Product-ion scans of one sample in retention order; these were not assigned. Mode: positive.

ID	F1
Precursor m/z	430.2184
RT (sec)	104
pico 58.004 intens. 7
pico 73.878 intens. 7
pico 141.100 intens. 7
pico 142.119 intens. 9
pico 147.077 intens. 7
pico 148.057 intens. 13
pico 148.169 intens. 7
pico 183.106 intens. 40
pico 185.086 intens. 7
pico 187.138 intens. 14
pico 200.092 intens. 7
pico 200.135 intens. 17
pico 203.097 intens. 100
pico 204.098 intens. 22
pico 206.073 intens. 8
pico 211.103 intens. 13
pico 217.109 intens. 24
pico 228.130 intens. 7
pico 233.890 intens. 7
pico 235.097 intens. 7
pico 237.086 intens. 7
pico 241.076 intens. 24
pico 245.100 intens. 11
pico 262.904 intens. 8
pico 281.044 intens. 7
pico 283.085 intens. 21
pico 284.085 intens. 9
pico 285.860 intens. 7
pico 295.056 intens. 7
pico 299.123 intens. 11
pico 311.087 intens. 7
pico 317.139 intens. 9
pico 330.356 intens. 10
pico 341.809 intens. 7
pico 349.847 intens. 7
pico 366.964 intens. 7
$$$$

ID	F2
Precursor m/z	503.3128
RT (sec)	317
pico 53.014 intens. 2
pico 156.978 intens. 2
pico 184.871 intens. 2
pico 190.141 intens. 2
pico 211.080 intens. 11
pico 212.088 intens. 3
pico 244.123 intens. 2
pico 244.163 intens. 100
pico 244.204 intens. 2
pico 245.167 intens. 25
pico 246.166 intens. 3
pico 258.178 intens. 8
pico 260.157 intens. 57
pico 261.162 intens. 11
pico 262.164 intens. 3
pico 279.153 intens. 2
pico 291.887 intens. 2
pico 332.986 intens. 3
pico 339.214 intens. 5
pico 357.228 intens. 2
pico 369.013 intens. 2
pico 409.163 intens. 3
pico 419.765 intens. 2
pico 465.677 intens. 2
pico 482.253 intens. 2
$$$$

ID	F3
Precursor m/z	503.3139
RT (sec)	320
pico 138.975 intens. 7
pico 168.171 intens. 6
pico 172.812 intens. 7
pico 187.079 intens. 6
pico 189.842 intens. 7
pico 202.066 intens. 6
pico 211.080 intens. 83
pico 212.916 intens. 7
pico 222.038 intens. 7
pico 241.032 intens. 6
pico 242.145 intens. 6
pico 244.163 intens. 100
pico 245.134 intens. 6
pico 245.165 intens. 12
pico 250.005 intens. 8
pico 256.034 intens. 7
pico 256.165 intens. 6
pico 258.183 intens. 9
pico 260.159 intens. 76
pico 261.161 intens. 16
pico 270.864 intens. 6
pico 273.102 intens. 6
pico 273.914 intens. 6
pico 291.057 intens. 6
pico 303.216 intens. 7
pico 312.896 intens. 7
pico 313.094 intens. 6
pico 313.189 intens. 6
pico 331.662 intens. 6
pico 356.095 intens. 7
pico 360.862 intens. 7
pico 362.834 intens. 6
pico 392.807 intens. 13
pico 403.079 intens. 6
pico 420.148 intens. 6
pico 492.802 intens. 7
$$$$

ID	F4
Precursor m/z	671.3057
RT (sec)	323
pico 215.132 intens. 27
pico 244.119 intens. 13
pico 259.082 intens. 42
pico 259.807 intens. 13
pico 260.083 intens. 24
pico 291.843 intens. 14
pico 294.759 intens. 14
pico 314.200 intens. 14
pico 318.342 intens. 14
pico 350.848 intens. 16
pico 358.115 intens. 24
pico 360.202 intens. 13
pico 372.165 intens. 100
pico 373.171 intens. 22
pico 377.227 intens. 14
pico 397.234 intens. 14
pico 400.161 intens. 81
pico 407.962 intens. 13
pico 409.157 intens. 21
pico 430.101 intens. 16
pico 448.089 intens. 14
pico 457.172 intens. 18
pico 458.177 intens. 17
pico 466.437 intens. 16
pico 482.161 intens. 13
pico 488.801 intens. 14
pico 490.839 intens. 13
pico 497.800 intens. 14
pico 507.777 intens. 16
pico 519.783 intens. 14
pico 525.476 intens. 16
pico 546.752 intens. 13
pico 572.241 intens. 21
pico 598.068 intens. 14
pico 651.050 intens. 14
pico 671.312 intens. 19
$$$$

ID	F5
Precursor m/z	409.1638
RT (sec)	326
pico 94.062 intens. 14
pico 152.056 intens. 14
pico 168.174 intens. 12
pico 186.891 intens. 12
pico 201.084 intens. 12
pico 205.916 intens. 12
pico 210.088 intens. 17
pico 228.097 intens. 13
pico 251.011 intens. 12
pico 251.122 intens. 13
pico 255.128 intens. 13
pico 275.110 intens. 14
pico 278.260 intens. 12
pico 279.875 intens. 14
pico 281.047 intens. 16
pico 281.882 intens. 13
pico 305.868 intens. 14
pico 306.331 intens. 12
pico 307.041 intens. 12
pico 321.202 intens. 93
pico 321.881 intens. 13
pico 322.208 intens. 18
pico 328.915 intens. 13
pico 332.854 intens. 31
pico 336.879 intens. 13
pico 339.211 intens. 98
pico 340.218 intens. 17
pico 340.854 intens. 12
pico 341.216 intens. 16
pico 350.862 intens. 46
pico 352.869 intens. 19
pico 357.221 intens. 25
pico 358.220 intens. 19
pico 367.997 intens. 13
pico 370.871 intens. 15
pico 409.164 intens. 100
$$$$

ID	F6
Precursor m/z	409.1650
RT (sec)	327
pico 98.927 intens. 14
pico 134.101 intens. 13
pico 140.916 intens. 14
pico 191.080 intens. 13
pico 196.906 intens. 13
pico 205.907 intens. 13
pico 211.123 intens. 15
pico 217.079 intens. 13
pico 222.056 intens. 14
pico 232.930 intens. 14
pico 240.825 intens. 14
pico 252.116 intens. 14
pico 252.915 intens. 17
pico 264.043 intens. 13
pico 269.018 intens. 13
pico 279.084 intens. 16
pico 281.048 intens. 16
pico 292.900 intens. 18
pico 302.008 intens. 14
pico 302.351 intens. 14
pico 312.823 intens. 13
pico 316.850 intens. 24
pico 318.960 intens. 13
pico 319.959 intens. 16
pico 321.201 intens. 76
pico 321.390 intens. 15
pico 327.888 intens. 19
pico 329.958 intens. 14
pico 334.855 intens. 40
pico 336.874 intens. 15
pico 339.213 intens. 76
pico 340.223 intens. 23
pico 352.865 intens. 23
pico 357.221 intens. 38
pico 368.878 intens. 21
pico 409.164 intens. 100
$$$$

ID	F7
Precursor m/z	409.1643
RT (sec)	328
pico 122.951 intens. 10
pico 123.879 intens. 9
pico 132.991 intens. 11
pico 156.070 intens. 10
pico 158.159 intens. 11
pico 195.065 intens. 10
pico 251.115 intens. 10
pico 253.020 intens. 10
pico 253.127 intens. 9
pico 260.156 intens. 18
pico 264.051 intens. 9
pico 273.174 intens. 11
pico 274.886 intens. 12
pico 278.237 intens. 10
pico 290.045 intens. 9
pico 292.901 intens. 10
pico 312.900 intens. 11
pico 320.208 intens. 9
pico 321.199 intens. 45
pico 322.213 intens. 11
pico 323.212 intens. 12
pico 327.877 intens. 9
pico 339.211 intens. 100
pico 340.214 intens. 13
pico 341.226 intens. 17
pico 343.201 intens. 16
pico 350.854 intens. 23
pico 352.860 intens. 16
pico 357.225 intens. 22
pico 364.055 intens. 12
pico 370.873 intens. 18
pico 388.337 intens. 9
pico 389.278 intens. 10
pico 389.844 intens. 12
pico 400.862 intens. 10
pico 409.164 intens. 59
$$$$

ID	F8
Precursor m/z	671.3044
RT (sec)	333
pico 61.931 intens. 13
pico 63.033 intens. 18
pico 88.002 intens. 13
pico 178.129 intens. 17
pico 189.141 intens. 13
pico 210.805 intens. 16
pico 213.886 intens. 14
pico 240.948 intens. 17
pico 259.081 intens. 45
pico 260.087 intens. 15
pico 261.078 intens. 25
pico 272.156 intens. 17
pico 274.108 intens. 17
pico 283.038 intens. 13
pico 315.195 intens. 13
pico 370.864 intens. 19
pico 372.166 intens. 100
pico 385.876 intens. 15
pico 400.156 intens. 49
pico 409.164 intens. 25
pico 410.173 intens. 23
pico 422.308 intens. 17
pico 422.798 intens. 17
pico 457.177 intens. 61
pico 459.192 intens. 16
pico 486.135 intens. 18
pico 493.774 intens. 13
pico 511.742 intens. 14
pico 518.256 intens. 14
pico 535.435 intens. 18
pico 554.903 intens. 16
pico 579.429 intens. 15
pico 594.808 intens. 15
pico 645.813 intens. 16
pico 653.250 intens. 18
pico 671.309 intens. 31
$$$$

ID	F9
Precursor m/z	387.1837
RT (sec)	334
pico 115.086 intens. 9
pico 133.145 intens. 8
pico 145.067 intens. 9
pico 159.051 intens. 10
pico 160.202 intens. 8
pico 168.029 intens. 10
pico 174.983 intens. 9
pico 175.010 intens. 100
pico 176.021 intens. 11
pico 194.896 intens. 10
pico 205.123 intens. 9
pico 212.133 intens. 8
pico 227.040 intens. 18
pico 229.118 intens. 14
pico 231.071 intens. 15
pico 248.139 intens. 10
pico 253.067 intens. 9
pico 256.869 intens. 9
pico 272.169 intens. 10
pico 275.058 intens. 33
pico 278.071 intens. 9
pico 280.897 intens. 8
pico 297.370 intens. 9
pico 297.882 intens. 8
pico 305.868 intens. 10
pico 312.112 intens. 10
pico 314.111 intens. 8
pico 316.839 intens. 8
pico 321.199 intens. 11
pico 322.886 intens. 9
pico 331.122 intens. 56
pico 334.116 intens. 12
pico 339.211 intens. 12
pico 347.114 intens. 9
pico 353.210 intens. 8
pico 364.894 intens. 8
$$$$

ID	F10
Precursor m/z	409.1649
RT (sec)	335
pico 108.053 intens. 15
pico 142.068 intens. 13
pico 151.000 intens. 16
pico 205.194 intens. 13
pico 207.050 intens. 15
pico 209.085 intens. 13
pico 224.916 intens. 13
pico 243.865 intens. 12
pico 258.027 intens. 15
pico 259.112 intens. 15
pico 264.108 intens. 12
pico 268.998 intens. 13
pico 274.888 intens. 20
pico 290.903 intens. 15
pico 298.029 intens. 14
pico 302.884 intens. 12
pico 308.039 intens. 13
pico 311.206 intens. 16
pico 316.841 intens. 13
pico 317.016 intens. 13
pico 321.201 intens. 63
pico 322.206 intens. 21
pico 326.909 intens. 12
pico 327.863 intens. 13
pico 334.854 intens. 17
pico 339.212 intens. 87
pico 340.211 intens. 13
pico 341.228 intens. 30
pico 344.816 intens. 14
pico 350.869 intens. 19
pico 352.861 intens. 32
pico 357.219 intens. 38
pico 370.876 intens. 28
pico 385.696 intens. 13
pico 389.263 intens. 15
pico 409.164 intens. 100
$$$$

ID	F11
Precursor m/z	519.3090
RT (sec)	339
pico 175.057 intens. 2
pico 258.179 intens. 33
pico 259.181 intens. 9
pico 260.158 intens. 100
pico 261.161 intens. 20
pico 262.163 intens. 3
$$$$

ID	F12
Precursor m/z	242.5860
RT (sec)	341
pico 69.944 intens. 38
pico 114.949 intens. 39
pico 120.074 intens. 42
pico 135.124 intens. 46
pico 136.924 intens. 74
pico 147.111 intens. 100
pico 154.068 intens. 41
pico 155.968 intens. 51
pico 159.026 intens. 43
pico 159.061 intens. 69
pico 161.956 intens. 46
pico 166.951 intens. 38
pico 172.107 intens. 49
pico 172.786 intens. 46
pico 172.992 intens. 41
pico 174.936 intens. 38
pico 183.144 intens. 43
pico 185.900 intens. 44
pico 187.909 intens. 43
pico 191.140 intens. 38
pico 193.942 intens. 71
pico 195.024 intens. 42
pico 201.942 intens. 58
pico 203.906 intens. 38
pico 205.009 intens. 41
pico 206.965 intens. 42
pico 207.050 intens. 40
pico 214.944 intens. 38
pico 218.196 intens. 38
pico 221.922 intens. 88
pico 222.925 intens. 46
pico 227.094 intens. 55
pico 227.876 intens. 42
pico 231.941 intens. 54
$$$$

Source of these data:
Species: Pseudomonas aeruginosa
MS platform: maXis
Strain: clinical isolate
Method: maXis
Extract: crude extract
Dataset: Pseudomonas aeruginosa clinic isolates crude extraction Dataset
